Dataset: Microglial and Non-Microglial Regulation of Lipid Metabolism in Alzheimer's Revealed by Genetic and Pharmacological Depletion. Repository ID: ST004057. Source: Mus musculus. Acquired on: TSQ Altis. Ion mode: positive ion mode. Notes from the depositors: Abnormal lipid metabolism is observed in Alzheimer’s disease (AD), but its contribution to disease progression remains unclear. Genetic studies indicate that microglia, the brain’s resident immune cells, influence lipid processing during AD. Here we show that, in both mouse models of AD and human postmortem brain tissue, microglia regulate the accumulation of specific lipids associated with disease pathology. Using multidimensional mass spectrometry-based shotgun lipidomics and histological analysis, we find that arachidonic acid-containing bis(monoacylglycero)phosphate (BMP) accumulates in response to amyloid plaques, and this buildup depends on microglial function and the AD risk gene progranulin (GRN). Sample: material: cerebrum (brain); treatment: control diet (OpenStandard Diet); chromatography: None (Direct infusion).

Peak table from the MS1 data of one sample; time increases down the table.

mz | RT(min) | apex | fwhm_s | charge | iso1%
881.9 | 0.40 | 2.9e5 | 17 | - | -
853.3 | 0.40 | 2.4e5 | 13 | - | -
928.4 | 0.40 | 2.2e5 | 16 | - | -
580.9 | 0.40 | 2.1e5 | 9 | - | -
612.9 | 0.40 | 2.1e5 | 4 | - | -
995.0 | 0.40 | 1.7e5 | 12 | - | -
926.4 | 0.40 | 1.7e5 | 5 | - | -
642.5 | 0.42 | 3.2e5 | 9 | - | -
698.4 | 0.42 | 2.6e5 | 38 | - | -
577.7 | 0.42 | 1.8e5 | 6 | - | -
954.3 | 0.43 | 4.3e5 | 15 | - | -
809.9 | 0.43 | 4.0e5 | 8 | - | -
668.0 | 0.43 | 3.0e5 | 13 | - | -
622.2 | 0.43 | 1.3e5 | 5 | - | -
700.7 | 0.45 | 3.3e5 | 9 | - | -
975.2 | 0.45 | 2.2e5 | 14 | - | -
555.4 | 0.47 | 2.8e5 | 27 | - | -
868.0 | 0.47 | 2.2e5 | 18 | - | -
935.5 | 0.47 | 2.2e5 | 24 | - | -
865.0 | 0.47 | 2.2e5 | 7 | - | -
635.8 | 0.47 | 1.6e5 | 10 | - | -
966.7 | 0.48 | 4.6e5 | 6 | - | -
826.0 | 0.48 | 3.4e5 | 24 | - | -
825.3 | 0.48 | 3.3e5 | 9 | - | -
886.1 | 0.48 | 2.8e5 | 16 | - | -
946.4 | 0.48 | 2.7e5 | 15 | - | -
956.2 | 0.48 | 2.5e5 | 9 | - | -
733.0 | 0.48 | 2.2e5 | 12 | - | -
948.4 | 0.48 | 2.2e5 | 9 | - | -
671.9 | 0.48 | 2.1e5 | 16 | - | -
664.1 | 0.48 | 1.4e5 | 7 | - | -
744.9 | 0.50 | 3.4e5 | 10 | - | -
912.2 | 0.50 | 2.8e5 | 6 | - | -
652.7 | 0.50 | 2.4e5 | 16 | - | -
566.9 | 0.50 | 2.1e5 | 8 | - | -
933.5 | 0.50 | 2.1e5 | 5 | - | -
675.6 | 0.52 | 4.0e5 | 8 | - | -
913.1 | 0.52 | 3.1e5 | 22 | - | -
884.5 | 0.52 | 2.6e5 | 7 | - | -
637.0 | 0.52 | 1.9e5 | 16 | - | -
913.9 | 0.53 | 5.7e5 | 10 | - | -
672.8 | 0.53 | 4.0e5 | 14 | - | -
885.4 | 0.53 | 3.2e5 | 14 | - | -
615.9 | 0.53 | 2.9e5 | 7 | - | -
590.2 | 0.53 | 1.8e5 | 19 | - | -
924.1 | 0.55 | 3.2e5 | 24 | - | -
597.8 | 0.55 | 2.8e5 | 11 | - | -
981.3 | 0.55 | 2.6e5 | 12 | - | -
992.7 | 0.55 | 2.6e5 | 43 | - | -
926.6 | 0.55 | 2.3e5 | 17 | - | -
979.6 | 0.55 | 2.2e5 | 18 | - | -
711.6 | 0.57 | 5.3e5 | 9 | - | -
862.9 | 0.57 | 3.0e5 | 10 | - | -
880.1 | 0.57 | 3.0e5 | 13 | - | -
919.0 | 0.57 | 2.3e5 | 30 | - | -
594.0 | 0.57 | 1.6e5 | 9 | - | -
713.8 | 0.58 | 7.3e5 | 3 | - | -
506.5 | 0.58 | 3.0e5 | 7 | - | -
879.1 | 0.58 | 2.1e5 | 22 | - | -
557.4 | 0.60 | 3.5e5 | 9 | - | -
748.0 | 0.60 | 3.3e5 | 13 | - | -
963.0 | 0.60 | 2.5e5 | 12 | - | -
674.8 | 0.60 | 2.4e5 | 10 | - | -
908.4 | 0.60 | 2.3e5 | 26 | - | -
729.3 | 0.62 | 6.0e5 | 6 | - | -
553.1 | 0.62 | 4.4e5 | 26 | - | -
553.8 | 0.62 | 2.8e5 | 13 | - | -
943.0 | 0.62 | 2.6e5 | 14 | - | -
824.2 | 0.62 | 2.6e5 | 8 | - | -
980.2 | 0.62 | 2.6e5 | 13 | - | -
901.3 | 0.63 | 4.4e5 | 10 | - | -
944.1 | 0.63 | 3.1e5 | 7 | - | -
597.1 | 0.63 | 3.1e5 | 10 | - | -
937.2 | 0.63 | 2.4e5 | 11 | - | -
827.0 | 0.63 | 2.3e5 | 7 | - | -
908.0 | 0.63 | 2.3e5 | 29 | - | -
928.3 | 0.63 | 2.3e5 | 7 | - | -
892.3 | 0.63 | 2.3e5 | 17 | - | -
999.0 | 0.63 | 2.2e5 | 13 | - | -
878.2 | 0.63 | 2.2e5 | 11 | - | -
591.0 | 0.63 | 2.0e5 | 23 | - | -
515.6 | 0.63 | 1.8e5 | 12 | - | -
899.4 | 0.65 | 4.5e5 | 7 | - | -
685.3 | 0.65 | 2.8e5 | 23 | - | -
989.0 | 0.65 | 2.6e5 | 8 | - | -
909.3 | 0.65 | 2.2e5 | 20 | - | -
540.4 | 0.65 | 1.5e5 | 20 | - | -
845.3 | 0.67 | 4.5e5 | 5 | 1 | 84
687.8 | 0.67 | 4.2e5 | 20 | - | -
885.7 | 0.67 | 3.9e5 | 45 | - | -
882.1 | 0.67 | 2.9e5 | 23 | 1 | 89
707.2 | 0.67 | 2.8e5 | 19 | - | -
571.8 | 0.67 | 2.1e5 | 23 | - | -
515.3 | 0.68 | 6.1e5 | 7 | - | -
640.9 | 0.68 | 2.8e5 | 4 | - | -
996.8 | 0.68 | 2.6e5 | 55 | - | -
897.2 | 0.68 | 2.5e5 | 6 | - | -
596.2 | 0.68 | 2.2e5 | 17 | - | -
963.9 | 0.68 | 2.2e5 | 7 | - | -
581.9 | 0.68 | 1.9e5 | 12 | - | -
942.2 | 0.70 | 3.5e5 | 10 | - | -
642.0 | 0.70 | 3.1e5 | 8 | - | -
939.0 | 0.70 | 2.7e5 | 20 | - | -
970.1 | 0.70 | 2.4e5 | 9 | - | -
830.0 | 0.72 | 3.7e5 | 7 | - | -
875.2 | 0.72 | 3.4e5 | 23 | - | -
578.8 | 0.72 | 2.5e5 | 6 | - | -
851.3 | 0.72 | 2.5e5 | 14 | - | -
635.7 | 0.72 | 2.3e5 | 12 | - | -
976.5 | 0.72 | 2.3e5 | 36 | - | -
930.2 | 0.72 | 1.7e5 | 19 | - | -
673.5 | 0.73 | 8.1e5 | 7 | - | -
672.7 | 0.73 | 7.1e5 | 3 | - | -
710.2 | 0.73 | 4.1e5 | 10 | - | -
728.1 | 0.73 | 2.4e5 | 10 | - | -
898.0 | 0.75 | 4.3e5 | 28 | - | -
525.5 | 0.75 | 3.6e5 | 9 | - | -
916.1 | 0.75 | 3.2e5 | 8 | - | -
878.7 | 0.75 | 2.9e5 | 45 | - | -
828.2 | 0.77 | 2.9e5 | 19 | - | -
995.8 | 0.77 | 2.4e5 | 17 | - | -
593.0 | 0.77 | 2.4e5 | 20 | - | -
920.7 | 0.77 | 2.2e5 | 39 | - | -
626.9 | 0.77 | 1.8e5 | 15 | - | -
702.9 | 0.78 | 2.3e5 | 14 | - | -
924.9 | 0.78 | 2.3e5 | 12 | - | -
929.3 | 0.78 | 2.0e5 | 13 | - | -
552.6 | 0.78 | 1.9e5 | 8 | - | -
655.5 | 0.80 | 4.2e5 | 14 | - | -
971.5 | 0.80 | 2.8e5 | 13 | - | -
949.7 | 0.80 | 2.5e5 | 14 | - | -
854.9 | 0.82 | 2.4e5 | 9 | - | -
982.7 | 0.82 | 2.3e5 | 48 | - | -
958.9 | 0.82 | 2.2e5 | 8 | - | -
906.3 | 0.82 | 2.1e5 | 11 | - | -
858.1 | 0.82 | 1.5e5 | 8 | - | -
923.4 | 0.83 | 2.3e5 | 10 | - | -
932.9 | 0.83 | 1.9e5 | 8 | - | -
949.1 | 0.83 | 1.8e5 | 6 | - | -
749.0 | 0.85 | 3.2e5 | 12 | - | -
655.7 | 0.85 | 2.1e5 | 10 | - | -
962.5 | 0.87 | 2.5e5 | 19 | - | -
625.1 | 0.87 | 2.4e5 | 9 | - | -
925.4 | 0.87 | 2.1e5 | 27 | - | -
940.8 | 0.89 | 5.6e5 | 5 | - | -
899.8 | 0.89 | 3.4e5 | 8 | - | -
910.4 | 0.89 | 2.1e5 | 14 | - | -
846.1 | 0.89 | 1.6e5 | 5 | - | -
946.9 | 0.90 | 2.8e5 | 26 | - | -
885.9 | 0.92 | 3.4e5 | 9 | - | -
965.2 | 0.94 | 2.0e5 | 6 | - | -
